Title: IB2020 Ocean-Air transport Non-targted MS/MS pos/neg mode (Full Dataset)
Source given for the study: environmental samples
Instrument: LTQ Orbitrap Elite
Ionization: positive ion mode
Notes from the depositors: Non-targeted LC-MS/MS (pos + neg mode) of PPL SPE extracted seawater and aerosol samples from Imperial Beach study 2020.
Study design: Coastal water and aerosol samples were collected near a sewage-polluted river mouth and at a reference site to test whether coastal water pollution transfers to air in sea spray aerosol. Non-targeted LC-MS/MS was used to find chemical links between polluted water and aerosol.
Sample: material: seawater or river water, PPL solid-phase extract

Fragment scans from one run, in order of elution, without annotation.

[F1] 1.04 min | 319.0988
strong (>30%): 319.095
weak (<5%): 301.146 301.115 301.079 301.044 291.095 277.138 275.100 273.146 152.069

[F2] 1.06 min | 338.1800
strong (>30%): 306.153 160.096
medium (5-30%): 320.169 320.117 288.143 174.111 144.101 142.085 130.085 118.085

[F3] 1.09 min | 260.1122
strong (>30%): 260.109
medium (5-30%): 224.090 214.106 182.080 160.096 152.069
weak (<5%): 242.100 212.090 200.090 186.075

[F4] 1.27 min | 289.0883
strong (>30%): 289.087
weak (<5%): 271.132 271.108 271.071 261.086 257.114 257.061 245.127 243.046 186.020

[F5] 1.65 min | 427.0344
strong (>30%): 427.033 269.111
medium (5-30%): 299.121 271.127
weak (<5%): 300.129 285.106 283.127 244.080 241.117 212.054

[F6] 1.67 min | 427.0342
strong (>30%): 427.033 269.111
medium (5-30%): 300.130 299.122 271.127
weak (<5%): 285.106 283.127 257.075 244.080 241.117

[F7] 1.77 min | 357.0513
strong (>30%): 357.050 277.094
medium (5-30%): 233.068
weak (<5%): 339.155 339.117 311.123 295.104 251.079 207.052 129.101

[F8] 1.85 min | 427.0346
strong (>30%): 427.033 269.111
medium (5-30%): 299.122 271.127
weak (<5%): 409.120 300.129 285.106 283.126 244.080 136.061

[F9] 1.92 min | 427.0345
strong (>30%): 427.033 269.112
medium (5-30%): 300.130 299.122 285.106 271.127
weak (<5%): 409.119 244.080 241.117 213.086

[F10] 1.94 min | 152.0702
strong (>30%): 152.071
medium (5-30%): 110.059
weak (<5%): 134.059 124.075 124.038 91.053

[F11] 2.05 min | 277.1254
strong (>30%): 277.124 259.114
weak (<5%): 233.128 231.113 218.055 166.085 120.078 85.026

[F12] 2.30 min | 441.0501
strong (>30%): 441.049 285.142 283.127
medium (5-30%): 314.145 313.137 299.122
weak (<5%): 297.142 284.130 271.090 258.095

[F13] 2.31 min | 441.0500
strong (>30%): 441.049 285.143 283.127
medium (5-30%): 314.144 313.137 299.122 284.130
weak (<5%): 297.142 271.090 258.095

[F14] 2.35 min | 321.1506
strong (>30%): 321.149 303.139
medium (5-30%): 304.143
weak (<5%): 289.117 257.185

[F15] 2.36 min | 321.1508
strong (>30%): 321.149 303.140
medium (5-30%): 304.143
weak (<5%): 289.116 257.185

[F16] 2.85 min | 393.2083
strong (>30%): 393.207
medium (5-30%): 393.171

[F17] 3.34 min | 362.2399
strong (>30%): 362.239

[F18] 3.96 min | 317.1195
strong (>30%): 317.120
medium (5-30%): 317.153

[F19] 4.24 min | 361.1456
strong (>30%): 361.145
medium (5-30%): 361.180

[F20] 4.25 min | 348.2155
strong (>30%): 348.215
medium (5-30%): 316.189

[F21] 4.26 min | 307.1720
strong (>30%): 307.171 185.135
medium (5-30%): 186.139 182.080 164.070
weak (<5%): 275.142 198.031 165.073 152.070 138.090

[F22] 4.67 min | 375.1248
strong (>30%): 375.127
weak (<5%): 303.175 301.114 273.122

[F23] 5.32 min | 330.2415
strong (>30%): 330.240
weak (<5%): 329.093

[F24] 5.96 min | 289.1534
strong (>30%): 289.150 272.126 164.070 150.054 138.090 122.059
medium (5-30%): 230.116 152.070 140.106 97.064

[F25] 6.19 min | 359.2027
strong (>30%): 359.202
medium (5-30%): 359.165
weak (<5%): 358.235

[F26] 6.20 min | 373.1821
strong (>30%): 373.182
medium (5-30%): 301.160

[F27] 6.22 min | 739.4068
strong (>30%): 739.404
weak (<5%): 739.568 739.518

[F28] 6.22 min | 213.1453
strong (>30%): 213.145
weak (<5%): 185.094

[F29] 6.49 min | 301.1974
strong (>30%): 301.197
weak (<5%): 290.013 286.129 283.167 283.134 255.172 255.136 241.156 241.120 241.085

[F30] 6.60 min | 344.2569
strong (>30%): 344.256
weak (<5%): 342.044 313.120 291.699 291.166 218.922 161.070 121.042 82.968 58.009

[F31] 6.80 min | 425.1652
strong (>30%): 207.090
medium (5-30%): 379.148 365.145 235.096 208.094 192.080 173.064
weak (<5%): 341.177 258.101 209.097

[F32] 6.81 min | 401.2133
strong (>30%): 383.218 383.181 369.130 355.188 355.150 341.172 341.136 323.158 284.258 281.151

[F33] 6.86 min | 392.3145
strong (>30%): 392.255 392.056
medium (5-30%): 392.213 392.111 391.105
weak (<5%): 391.043

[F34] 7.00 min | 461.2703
strong (>30%): 461.275
medium (5-30%): 305.155
weak (<5%): 429.178 415.169 389.246 306.158 205.121 149.095 133.100 95.085

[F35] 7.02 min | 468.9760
strong (>30%): 468.975
medium (5-30%): 175.074 174.066 169.012
weak (<5%): 342.071 326.950 324.061 300.970 186.015 176.078

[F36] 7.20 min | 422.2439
strong (>30%): 390.217
medium (5-30%): 422.243 391.220
weak (<5%): 354.238

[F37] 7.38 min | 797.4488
strong (>30%): 797.450
medium (5-30%): 384.114 184.073 89.059
weak (<5%): 669.941 475.195 318.806 238.303 197.924 115.955

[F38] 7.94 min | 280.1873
strong (>30%): 280.187
weak (<5%): 280.025 279.117

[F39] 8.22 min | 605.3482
strong (>30%): 605.347
weak (<5%): 356.149

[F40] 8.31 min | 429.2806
strong (>30%): 429.279
weak (<5%): 387.233

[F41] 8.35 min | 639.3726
strong (>30%): 291.168
medium (5-30%): 333.179 305.184 301.153 208.095 166.085
weak (<5%): 351.193 307.199 292.171 182.116

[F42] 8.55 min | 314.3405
strong (>30%): 314.341
medium (5-30%): 269.265
weak (<5%): 296.167 295.017 282.148 268.261 157.147 156.145 128.114 127.111

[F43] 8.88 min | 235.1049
strong (>30%): 235.105 151.038
medium (5-30%): 111.053
weak (<5%): 152.041

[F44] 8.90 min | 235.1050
strong (>30%): 235.105 151.038
medium (5-30%): 111.053
weak (<5%): 207.136 152.041

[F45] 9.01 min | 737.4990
strong (>30%): 737.497
weak (<5%): 184.072 104.106

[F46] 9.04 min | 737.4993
strong (>30%): 737.497
weak (<5%): 184.071

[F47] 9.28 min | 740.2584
strong (>30%): 576.381 574.370
medium (5-30%): 612.345 578.392 577.387 575.374 440.262 400.231 132.101
weak (<5%): 480.293

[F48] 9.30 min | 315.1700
strong (>30%): 315.169 170.085 154.108
weak (<5%): 186.164 181.086 171.089 153.101 116.973 115.967 114.961

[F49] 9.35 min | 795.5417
strong (>30%): 795.538
weak (<5%): 513.846 472.693 259.139 184.072 173.135 171.832 104.106

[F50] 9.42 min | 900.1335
strong (>30%): 574.370 572.354
medium (5-30%): 738.253 736.241 608.331 573.359 494.308 400.231 190.106 132.101

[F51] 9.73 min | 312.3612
strong (>30%): 312.361
weak (<5%): 292.999

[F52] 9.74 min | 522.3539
strong (>30%): 522.356 486.375
medium (5-30%): 331.237 160.097
weak (<5%): 376.366

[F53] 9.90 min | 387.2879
strong (>30%): 369.276 355.261 337.250
medium (5-30%): 319.240 275.199 243.173 213.162 159.116 147.116 133.100

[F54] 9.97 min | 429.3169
strong (>30%): 429.320
weak (<5%): 311.292

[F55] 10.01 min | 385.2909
strong (>30%): 385.292
weak (<5%): 368.386 367.262 134.080 119.085

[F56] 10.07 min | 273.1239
strong (>30%): 203.045
medium (5-30%): 273.124 71.085
weak (<5%): 255.173

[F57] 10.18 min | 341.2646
strong (>30%): 341.264
medium (5-30%): 340.392
weak (<5%): 341.393

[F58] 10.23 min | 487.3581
strong (>30%): 487.360
weak (<5%): 470.431 250.214 123.116 109.100 97.100 95.085

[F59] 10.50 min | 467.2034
strong (>30%): 467.202 355.078 311.088 242.953 198.964
medium (5-30%): 356.081 312.091
weak (<5%): 337.067 224.943 109.100

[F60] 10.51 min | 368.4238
strong (>30%): 368.423
weak (<5%): 324.324

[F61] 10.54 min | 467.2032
strong (>30%): 467.202 355.077 311.088 242.953 198.963
medium (5-30%): 356.080
weak (<5%): 337.066 312.091 224.943 109.100

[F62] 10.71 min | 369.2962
strong (>30%): 369.295 368.423
medium (5-30%): 369.426
weak (<5%): 369.114 368.110

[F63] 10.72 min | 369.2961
strong (>30%): 369.295
weak (<5%): 132.101 86.096

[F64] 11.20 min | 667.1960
strong (>30%): 520.128
medium (5-30%): 667.195 607.177 592.146
weak (<5%): 635.162 608.182 552.152 521.134 149.191 95.085

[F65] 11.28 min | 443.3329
strong (>30%): 443.332
medium (5-30%): 443.188 443.133
weak (<5%): 443.222 442.173

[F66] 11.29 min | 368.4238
strong (>30%): 368.423 368.109
weak (<5%): 367.100

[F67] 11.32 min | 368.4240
strong (>30%): 368.423
medium (5-30%): 368.109
weak (<5%): 367.102

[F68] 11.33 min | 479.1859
strong (>30%): 474.178 456.168 451.163 275.128 274.121 261.113 260.105
medium (5-30%): 479.184 316.167 191.035

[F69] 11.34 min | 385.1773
strong (>30%): 385.178
medium (5-30%): 385.289 385.141
weak (<5%): 384.418 384.326 384.131 383.996

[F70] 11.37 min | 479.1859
strong (>30%): 479.184 474.179 456.168 451.163 316.167 275.128 274.121 261.113 260.105
medium (5-30%): 191.035

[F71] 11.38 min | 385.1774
strong (>30%): 385.177
medium (5-30%): 385.290 385.142
weak (<5%): 384.329 384.133 383.997

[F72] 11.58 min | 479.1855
strong (>30%): 474.179 456.169 451.163 316.167 274.121 260.105 246.090
medium (5-30%): 479.181 327.054 261.113

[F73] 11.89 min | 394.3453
strong (>30%): 394.347
weak (<5%): 384.418 383.992 323.251 317.147 308.870 262.912 174.098 173.094 143.095

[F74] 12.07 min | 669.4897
strong (>30%): 669.486
medium (5-30%): 312.296 311.292 284.265 283.261 115.086
weak (<5%): 365.313 294.870 270.945 182.140

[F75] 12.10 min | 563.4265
strong (>30%): 381.297 354.415 354.361 311.146 282.277 241.905 202.223 200.920 185.024 143.824

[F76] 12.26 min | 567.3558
strong (>30%): 567.348
medium (5-30%): 506.208 461.251 399.189 211.079 199.059 82.016 69.022
weak (<5%): 204.201 190.013

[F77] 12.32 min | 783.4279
strong (>30%): 783.425 555.218
medium (5-30%): 556.221 329.026 273.179 270.984
weak (<5%): 453.279 307.224 288.995 274.183

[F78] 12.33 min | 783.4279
strong (>30%): 783.424 555.217
medium (5-30%): 556.220 273.178 270.984
weak (<5%): 557.217 453.279 329.025 288.995 230.992

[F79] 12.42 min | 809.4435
strong (>30%): 809.439 581.233 555.217
medium (5-30%): 556.221 329.026 299.194 273.178 270.984
weak (<5%): 582.225 453.274

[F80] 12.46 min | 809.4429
strong (>30%): 809.438 581.232 555.216
medium (5-30%): 582.239 556.219 329.026 299.194 273.178 270.984
weak (<5%): 288.995

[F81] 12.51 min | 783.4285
strong (>30%): 783.425 555.218
medium (5-30%): 557.220 556.221 329.026 273.179 270.984
weak (<5%): 453.281 288.995 230.993

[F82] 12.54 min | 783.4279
strong (>30%): 783.424 555.217
medium (5-30%): 557.219 556.221 329.026 273.179 270.984
weak (<5%): 555.325 288.995 230.992

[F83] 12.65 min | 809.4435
strong (>30%): 809.438 581.233 555.217
medium (5-30%): 582.234 556.220 329.024 299.194 273.179 270.983
weak (<5%): 288.995

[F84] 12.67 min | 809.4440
strong (>30%): 809.439 581.233 555.217
medium (5-30%): 582.233 556.221 329.026 299.193 270.984
weak (<5%): 288.997 273.180

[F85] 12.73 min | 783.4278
strong (>30%): 783.424 555.217
medium (5-30%): 556.220 273.178 270.984
weak (<5%): 555.325 453.275 329.026 288.993 230.991

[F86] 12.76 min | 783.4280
strong (>30%): 783.425 555.217
medium (5-30%): 556.220 273.179 270.984
weak (<5%): 329.025 288.995 274.183 230.993

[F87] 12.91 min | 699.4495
strong (>30%): 699.446
weak (<5%): 671.405

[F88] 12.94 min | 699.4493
strong (>30%): 699.446
weak (<5%): 670.399

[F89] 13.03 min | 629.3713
strong (>30%): 629.369
weak (<5%): 601.324

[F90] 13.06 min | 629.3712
strong (>30%): 629.369

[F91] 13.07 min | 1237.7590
strong (>30%): 631.375 630.372 629.369
weak (<5%): 928.560 671.390 502.318 499.258 461.901 398.917 346.804

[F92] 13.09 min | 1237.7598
strong (>30%): 631.375 630.372 629.368
medium (5-30%): 537.325
weak (<5%): 1187.438 1069.434 607.891 552.018 445.939 276.016

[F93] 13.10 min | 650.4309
strong (>30%): 650.434 537.308 467.231
medium (5-30%): 563.423 397.157
weak (<5%): 628.048 494.070 460.146 356.925 142.041

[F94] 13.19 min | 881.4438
strong (>30%): 881.440 605.233 603.217 270.984
medium (5-30%): 606.235 604.220 329.025 323.194 321.178 288.994

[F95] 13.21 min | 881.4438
strong (>30%): 881.439 605.232 603.217
medium (5-30%): 606.228 604.222 329.025 323.193 321.177 270.984
weak (<5%): 579.213

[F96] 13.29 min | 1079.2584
strong (>30%): 1079.254
medium (5-30%): 1050.723 655.889 509.204 505.810 354.181 335.946 261.877 207.840 152.022

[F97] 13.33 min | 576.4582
strong (>30%): 576.460
medium (5-30%): 348.249 334.232
weak (<5%): 548.175 461.343 370.779 364.944 269.904 133.085 119.025

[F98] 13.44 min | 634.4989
strong (>30%): 634.502 362.264 348.248
medium (5-30%): 283.262 172.867
weak (<5%): 506.617 497.386 469.009 307.261 279.858

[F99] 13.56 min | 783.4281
strong (>30%): 783.423 557.413 555.216
medium (5-30%): 347.218 325.232 273.179 270.984
weak (<5%): 329.027 307.226 285.242

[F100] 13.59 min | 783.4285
strong (>30%): 783.424 557.414 555.217
medium (5-30%): 347.218 329.026 325.233 285.241 273.179 270.985
weak (<5%): 230.992

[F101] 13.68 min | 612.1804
strong (>30%): 357.065 356.068 355.067 299.060 239.093 91.057
medium (5-30%): 301.057 287.006 285.007 167.054

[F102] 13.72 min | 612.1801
strong (>30%): 357.065 356.069 355.069 284.264 283.261 239.094
medium (5-30%): 299.059 287.006 285.267 91.057

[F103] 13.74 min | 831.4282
strong (>30%): 831.424 603.217 555.217
medium (5-30%): 604.221 556.222 329.026 321.178 273.179 270.984
weak (<5%): 288.996

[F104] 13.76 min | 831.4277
strong (>30%): 831.425 603.217 555.217
medium (5-30%): 604.220 556.221 355.068 329.026 321.178 299.060 270.984

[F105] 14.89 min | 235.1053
strong (>30%): 235.104 151.038
medium (5-30%): 217.120 111.053
weak (<5%): 207.052 203.068 189.126 189.089 175.110 175.073

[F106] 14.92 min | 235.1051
strong (>30%): 235.105 151.038
medium (5-30%): 175.110 111.053
weak (<5%): 217.122 207.054 193.086 189.126 175.075 161.095
